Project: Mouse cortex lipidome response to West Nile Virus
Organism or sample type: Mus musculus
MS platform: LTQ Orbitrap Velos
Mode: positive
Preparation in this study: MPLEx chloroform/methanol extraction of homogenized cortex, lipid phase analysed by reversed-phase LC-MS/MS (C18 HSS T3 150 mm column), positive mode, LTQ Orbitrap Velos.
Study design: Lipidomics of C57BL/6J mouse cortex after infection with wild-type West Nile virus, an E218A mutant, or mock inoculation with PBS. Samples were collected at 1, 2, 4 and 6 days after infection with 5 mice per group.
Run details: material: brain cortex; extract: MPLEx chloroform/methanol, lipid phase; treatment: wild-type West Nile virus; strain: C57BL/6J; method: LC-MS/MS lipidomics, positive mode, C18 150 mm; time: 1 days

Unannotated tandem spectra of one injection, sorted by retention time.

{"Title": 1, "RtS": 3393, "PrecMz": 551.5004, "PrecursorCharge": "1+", "peaks": [[123.0696,3],[125.1324,1],[137.0173,3],[139.0756,1],[151.1457,1],[165.1645,2],[211.2015,1],[221.1487,4],[239.1412,34],[240.2549,1],[267.3324,2],[295.2487,1],[313.3259,1],[422.3733,19],[533.5995,1],[551.4988,100]]}

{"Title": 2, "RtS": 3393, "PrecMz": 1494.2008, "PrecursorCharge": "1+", "peaks": [[746.6777,85],[747.6633,100],[748.6306,23],[760.6485,15],[761.6755,17],[762.6486,4],[929.7000,7],[930.6909,11],[931.7368,3],[1434.1869,4],[1435.1534,3]]}

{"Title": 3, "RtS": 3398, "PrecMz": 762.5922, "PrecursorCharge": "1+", "peaks": [[183.9779,100],[185.0098,7],[186.1226,2],[262.2298,11],[337.0275,3],[340.1480,3],[479.1738,4],[532.3711,2],[552.4081,2],[582.6564,8],[600.6669,7],[716.6603,2],[719.4070,2]]}

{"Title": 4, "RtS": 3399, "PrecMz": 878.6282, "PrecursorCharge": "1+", "peaks": [[268.8476,11],[275.1363,2],[311.2202,13],[359.2826,12],[370.2560,14],[385.1985,13],[400.0346,32],[479.8435,4],[536.2163,6],[537.4690,14],[566.1266,14],[584.4775,7],[606.2533,7],[611.5537,12],[626.7526,5],[627.7638,15],[675.7897,14],[690.0508,15],[695.7816,24],[705.5696,8],[736.5813,25],[737.5021,100],[756.4946,17],[780.8320,11],[815.7994,26],[819.5985,76],[845.6735,9],[860.5889,11]]}

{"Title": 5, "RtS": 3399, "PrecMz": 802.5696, "peaks": [[184.0644,25],[185.0305,8],[185.9662,7],[354.3765,12],[413.3607,2],[464.8400,8],[537.4533,15],[538.4042,6],[638.5811,3],[660.6183,3],[678.6942,100],[680.1691,12],[704.5449,14],[756.6777,5],[775.0884,4]]}

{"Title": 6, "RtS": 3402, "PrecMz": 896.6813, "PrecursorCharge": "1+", "peaks": [[208.0217,9],[243.8977,16],[275.0878,7],[282.2584,8],[306.0262,14],[432.6986,32],[440.2878,10],[490.5299,20],[531.0999,5],[537.6506,3],[541.4525,15],[563.5548,6],[610.3088,17],[612.2982,100],[614.4739,15],[630.3400,5],[632.2893,14],[650.6588,18],[656.7252,9],[675.5875,5],[689.7610,28],[711.7501,38],[713.5311,29],[725.7982,10],[745.3949,13],[798.7349,9],[807.2970,13],[809.4923,60],[820.5061,10],[826.8060,17],[836.6624,8],[853.6077,16],[860.3873,9],[875.8038,18],[878.7343,60],[887.1619,13]]}

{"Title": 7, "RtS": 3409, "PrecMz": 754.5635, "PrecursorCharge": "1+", "peaks": [[364.3104,100],[365.3288,94],[366.3037,21],[389.3668,14],[390.3313,40],[391.3417,15],[469.3798,58],[470.3458,15],[497.4073,37],[498.4321,10],[525.4406,14],[613.6957,14],[655.8010,9],[694.6122,29],[695.5233,8],[711.6362,6],[735.6256,98],[736.5610,27]]}

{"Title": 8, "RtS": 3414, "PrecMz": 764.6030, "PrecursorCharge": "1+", "peaks": [[184.0334,100],[184.9977,27],[186.0007,11]]}

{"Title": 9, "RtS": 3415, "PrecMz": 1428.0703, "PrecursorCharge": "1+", "peaks": [[313.1874,4],[364.2962,65],[382.7291,8],[611.6469,37],[669.6943,6],[752.7351,100],[1094.6151,4],[1139.8604,8],[1205.7562,71],[1423.9407,39]]}

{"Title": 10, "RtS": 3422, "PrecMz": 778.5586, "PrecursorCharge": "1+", "peaks": [[385.3297,11],[386.2551,32],[387.3004,37],[390.2081,23],[392.2697,100],[393.2605,86],[394.2571,33],[396.4043,3],[437.3610,3],[524.0273,6],[760.6461,44]]}

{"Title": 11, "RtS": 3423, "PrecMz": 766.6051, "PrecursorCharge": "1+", "peaks": [[124.9996,8],[127.0037,2],[184.0730,100],[185.0767,42],[186.0774,46],[187.0807,10]]}

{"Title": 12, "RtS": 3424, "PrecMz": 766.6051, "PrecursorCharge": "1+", "peaks": [[168.8890,7],[184.0844,100],[184.9841,14],[185.9694,3],[421.3257,12],[524.6920,20],[577.3915,3],[586.6378,11],[669.7466,9],[747.6770,24]]}

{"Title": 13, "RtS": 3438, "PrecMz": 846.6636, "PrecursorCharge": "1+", "peaks": [[223.8163,31],[270.8521,16],[342.3627,19],[385.9162,25],[422.6522,17],[585.4752,25],[614.7289,40],[661.6793,92],[743.7693,65],[789.3552,100]]}

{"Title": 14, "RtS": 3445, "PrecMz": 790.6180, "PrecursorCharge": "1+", "peaks": [[183.9688,100],[184.9813,26],[186.0158,12]]}

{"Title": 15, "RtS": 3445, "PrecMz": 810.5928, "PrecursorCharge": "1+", "peaks": [[146.9814,100],[184.0728,16],[265.2522,2],[467.2523,5],[605.5485,42],[627.5310,72],[751.5223,20],[810.5964,8]]}

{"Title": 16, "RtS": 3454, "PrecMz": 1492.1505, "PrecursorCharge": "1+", "peaks": [[401.0284,37],[436.0724,7],[507.9851,29],[582.4846,8],[583.3871,6],[776.0887,10],[788.6368,100],[789.5356,8],[803.0620,16],[840.6987,40],[857.3618,38],[868.4750,27],[887.7928,28],[955.8226,5],[983.5508,37],[1017.1663,13],[1027.6199,13],[1103.2892,14],[1116.7073,9],[1172.8988,20],[1305.0190,7],[1351.4548,10],[1386.6812,9],[1466.9896,9]]}

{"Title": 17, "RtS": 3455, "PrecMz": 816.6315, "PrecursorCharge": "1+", "peaks": [[183.9704,100],[185.0393,22],[186.1241,7],[505.3287,2],[506.5757,3],[523.5906,2],[532.3248,2],[551.7649,4],[675.5967,18],[693.5660,3],[773.5159,26],[774.2529,6]]}

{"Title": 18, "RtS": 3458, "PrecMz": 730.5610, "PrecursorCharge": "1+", "peaks": [[95.0852,5],[97.1008,5],[98.1042,2],[109.1010,4],[111.1165,3],[121.1011,5],[135.1165,4],[149.1317,3],[265.2510,3],[266.2554,2],[292.2990,5],[293.3021,7],[294.3047,3],[339.2885,63],[340.2920,100],[341.2944,59],[390.2756,10],[391.2786,15],[392.2824,8]]}

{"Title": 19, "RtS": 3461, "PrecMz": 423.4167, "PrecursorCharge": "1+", "peaks": [[331.3876,2],[333.3015,4],[349.4222,11],[351.3672,6],[369.4223,100],[370.4044,3]]}

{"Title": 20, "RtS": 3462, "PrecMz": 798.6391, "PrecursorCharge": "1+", "peaks": [[184.1593,4],[265.2326,3],[414.3930,5],[505.2638,7],[559.7692,3],[618.7634,3],[657.6010,22],[658.4426,3],[675.5123,10],[739.5597,7],[755.5367,100],[756.3334,5],[780.8170,3],[786.1539,2]]}

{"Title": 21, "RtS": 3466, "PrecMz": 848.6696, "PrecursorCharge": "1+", "peaks": [[184.0547,21],[225.0255,12],[342.8163,20],[358.1971,18],[507.7909,20],[509.5179,55],[563.6160,38],[567.7625,14],[626.8119,18],[651.7047,55],[665.7079,38],[726.4755,29],[742.8857,20],[792.3602,44],[805.9193,100],[835.5062,16]]}

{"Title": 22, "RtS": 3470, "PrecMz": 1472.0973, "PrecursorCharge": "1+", "peaks": [[357.0940,5],[361.3278,9],[392.3965,36],[445.8184,4],[500.3562,6],[535.7369,4],[579.5979,91],[599.5111,11],[611.4571,15],[720.5867,44],[750.8529,7],[752.5955,100],[900.1616,6],[970.9752,17],[993.1375,6],[1268.3267,6],[1282.8306,2],[1284.0985,2],[1317.4343,4],[1334.2286,4],[1374.0833,6],[1424.1689,8],[1434.7432,5],[1443.9121,3]]}

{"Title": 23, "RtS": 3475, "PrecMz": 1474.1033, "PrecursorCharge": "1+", "peaks": [[295.2806,3],[307.3113,3],[361.3374,18],[362.2463,9],[363.3266,6],[365.3345,2],[392.3667,38],[393.3440,15],[394.2392,4],[579.5756,72],[580.4896,100],[581.6195,38],[582.7579,3],[606.4961,3],[611.4833,5],[612.5092,6],[613.6017,3],[629.5952,2],[664.3562,3],[720.6206,25],[721.6074,38],[722.5607,22],[736.6990,4],[745.6160,4],[751.4227,4],[752.5204,67],[753.5701,64],[754.6096,54],[795.5311,3],[797.7059,3],[846.5195,2],[971.9441,13],[972.9230,23],[1225.0724,4],[1289.7112,3],[1333.2412,5]]}

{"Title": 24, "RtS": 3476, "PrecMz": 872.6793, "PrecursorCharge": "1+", "peaks": [[184.0415,88],[263.8525,31],[666.7419,85],[706.4454,100],[731.0730,44],[774.7216,68],[783.4088,84],[817.7721,87],[822.7853,66],[853.7639,72]]}

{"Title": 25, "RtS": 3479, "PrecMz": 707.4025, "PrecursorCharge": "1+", "peaks": [[184.0407,7],[237.2206,4],[321.9675,26],[333.3556,23],[351.2851,100],[371.0634,2],[395.3809,2],[565.6609,5],[587.6577,4],[609.6805,5],[688.8928,5],[690.2952,59]]}

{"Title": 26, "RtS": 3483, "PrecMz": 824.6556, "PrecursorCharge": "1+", "peaks": [[124.9998,2],[184.0727,100],[185.0765,15],[186.0771,5],[252.2675,10],[264.2678,43],[278.2841,4],[282.2786,3],[644.6306,3]]}

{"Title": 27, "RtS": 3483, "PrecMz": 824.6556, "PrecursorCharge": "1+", "peaks": [[264.2568,2],[632.7767,3],[644.6863,100],[645.6727,3],[646.8057,17],[662.7139,48]]}

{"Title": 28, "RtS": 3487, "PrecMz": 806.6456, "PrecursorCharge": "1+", "peaks": [[95.0854,4],[109.1010,3],[121.1008,3],[135.1165,2],[184.0729,32],[250.2523,9],[252.2679,17],[262.2525,47],[264.2679,100],[266.2834,3],[280.2627,4],[282.2786,10],[628.6011,2]]}

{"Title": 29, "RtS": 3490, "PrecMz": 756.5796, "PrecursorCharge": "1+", "peaks": [[365.4503,2],[390.3273,5],[391.3279,5],[392.4212,4],[573.6154,4],[613.5974,9],[614.7397,25],[615.7148,100],[657.7092,4],[658.5520,3],[697.5656,19],[737.6881,3],[738.6912,8]]}

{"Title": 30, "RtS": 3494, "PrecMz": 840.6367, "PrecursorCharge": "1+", "peaks": [[183.9933,100],[185.0948,6],[556.3562,3],[655.7085,17],[764.7667,6],[782.7992,3],[822.8967,3]]}

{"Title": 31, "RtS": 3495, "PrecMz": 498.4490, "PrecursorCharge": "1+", "peaks": [[386.3594,7],[426.4519,3],[441.3353,46],[442.2159,100]]}

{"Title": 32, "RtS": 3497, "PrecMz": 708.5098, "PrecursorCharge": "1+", "peaks": [[440.2055,3],[495.2646,25],[496.2678,50],[551.3274,32],[552.3306,100],[607.3895,14],[608.3926,78],[664.4558,21]]}

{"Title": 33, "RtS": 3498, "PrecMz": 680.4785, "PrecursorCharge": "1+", "peaks": [[143.0643,13],[145.0459,19],[148.0591,14],[159.0500,17],[165.0782,13],[167.1232,31],[171.1539,82],[173.1244,20],[179.9644,21],[196.9145,27],[199.1657,40],[211.2237,18],[240.1763,15],[254.1591,13],[270.1569,25],[293.2700,52],[295.3468,23],[298.3144,13],[313.3017,23],[341.2698,43],[342.2935,20],[367.3897,14],[369.4570,100],[386.3407,14],[497.5318,19],[505.3780,20],[517.5236,15],[535.5272,21],[560.6615,18],[586.6743,17],[599.4179,31],[604.4227,17],[608.4598,24],[635.4617,24],[638.6696,16],[662.5803,47]]}

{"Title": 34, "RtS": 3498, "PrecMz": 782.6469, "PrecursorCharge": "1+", "peaks": [[124.9995,5],[146.9813,5],[184.0728,100],[250.2531,3],[251.2551,3],[262.2521,17],[263.2556,17],[264.2569,4]]}

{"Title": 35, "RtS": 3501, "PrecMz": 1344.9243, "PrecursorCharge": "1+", "peaks": [[280.7212,4],[566.4856,3],[609.4660,8],[694.4248,11],[714.5639,3],[717.6598,17],[732.6747,10],[774.1454,2],[793.7991,19],[812.1110,20],[857.8597,5],[866.8967,19],[898.6376,7],[927.8199,7],[945.3936,10],[995.7299,9],[1003.0586,13],[1106.9802,25],[1153.9150,9],[1241.2994,8],[1283.1489,10],[1308.1711,11],[1311.9958,13],[1327.1493,78],[1328.0299,100]]}

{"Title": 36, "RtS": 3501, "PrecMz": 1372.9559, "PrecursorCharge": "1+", "peaks": [[370.2569,20],[493.3596,8],[606.8638,66],[720.6198,13],[724.3784,33],[729.7362,17],[737.6089,11],[765.5400,45],[766.7982,56],[769.5040,100],[775.4403,8],[784.3643,27],[806.6843,42],[869.6158,9],[931.4244,8],[955.3011,13],[956.4922,32],[980.6624,14],[983.8529,7],[988.7133,25],[1008.7920,20],[1012.4683,21],[1025.4858,10],[1051.0741,8],[1073.8025,22],[1116.0314,15],[1117.3274,8],[1121.5240,9],[1174.8401,14],[1258.2555,19],[1297.2046,8],[1338.1744,22],[1342.0094,41],[1353.9248,10],[1355.0128,29],[1356.2628,10]]}

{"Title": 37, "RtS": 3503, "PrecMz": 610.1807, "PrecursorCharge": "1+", "peaks": [[149.0445,22],[167.0550,5],[221.0838,33],[225.0424,3],[239.0943,15],[266.9983,5],[281.0505,17],[285.0089,39],[299.0610,22],[344.9757,6],[355.0691,100],[400.9839,14],[415.0356,9],[418.9942,8]]}

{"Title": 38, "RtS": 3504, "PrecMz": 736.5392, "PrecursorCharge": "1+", "peaks": [[184.0386,100],[185.2282,16],[186.1141,11],[206.2551,3],[229.1255,5],[233.2231,6],[250.2021,10],[262.1794,5],[264.2364,13],[266.2947,37],[292.2956,23],[294.6819,3],[296.3511,3],[396.2989,4],[416.3193,5],[450.6638,5],[451.3642,4],[477.3715,4],[576.8038,4],[582.4894,7],[595.6517,4],[615.7284,8],[638.5073,3],[639.4390,12],[662.4213,4],[663.5077,18],[664.5785,4],[693.3721,9],[719.6317,31]]}

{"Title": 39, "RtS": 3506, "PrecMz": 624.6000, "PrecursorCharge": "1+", "peaks": [[142.1530,12],[158.1536,6],[172.1943,8],[197.1995,12],[200.9373,17],[213.2294,8],[221.0530,4],[237.2429,12],[264.1973,6],[295.1676,4],[302.2399,7],[314.3614,11],[327.3372,10],[338.2331,4],[342.3547,13],[355.1588,7],[386.0078,13],[412.4230,8],[416.9275,14],[437.2269,11],[467.4919,7],[483.3044,21],[491.7663,9],[512.3800,5],[524.4322,22],[543.6021,7],[550.3998,17],[556.5437,8],[566.5404,26],[578.4407,7],[579.2073,17],[582.2862,19],[592.4448,10],[596.4103,9],[606.6061,100],[607.5620,28]]}

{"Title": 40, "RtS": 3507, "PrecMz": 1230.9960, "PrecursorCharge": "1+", "peaks": [[246.2520,4],[254.7973,6],[280.8613,10],[451.4374,13],[483.2689,14],[525.4294,12],[558.7786,20],[568.4650,22],[595.3541,6],[600.8097,44],[603.7031,22],[608.3911,25],[626.4041,14],[642.2777,9],[645.0902,5],[652.5167,19],[686.0969,12],[869.2905,19],[890.0428,8],[1023.5016,33],[1036.0673,5],[1117.6726,11],[1120.5098,15],[1170.6686,41],[1175.5867,14],[1194.9775,26],[1213.1146,19],[1217.1699,6],[1231.0031,100]]}
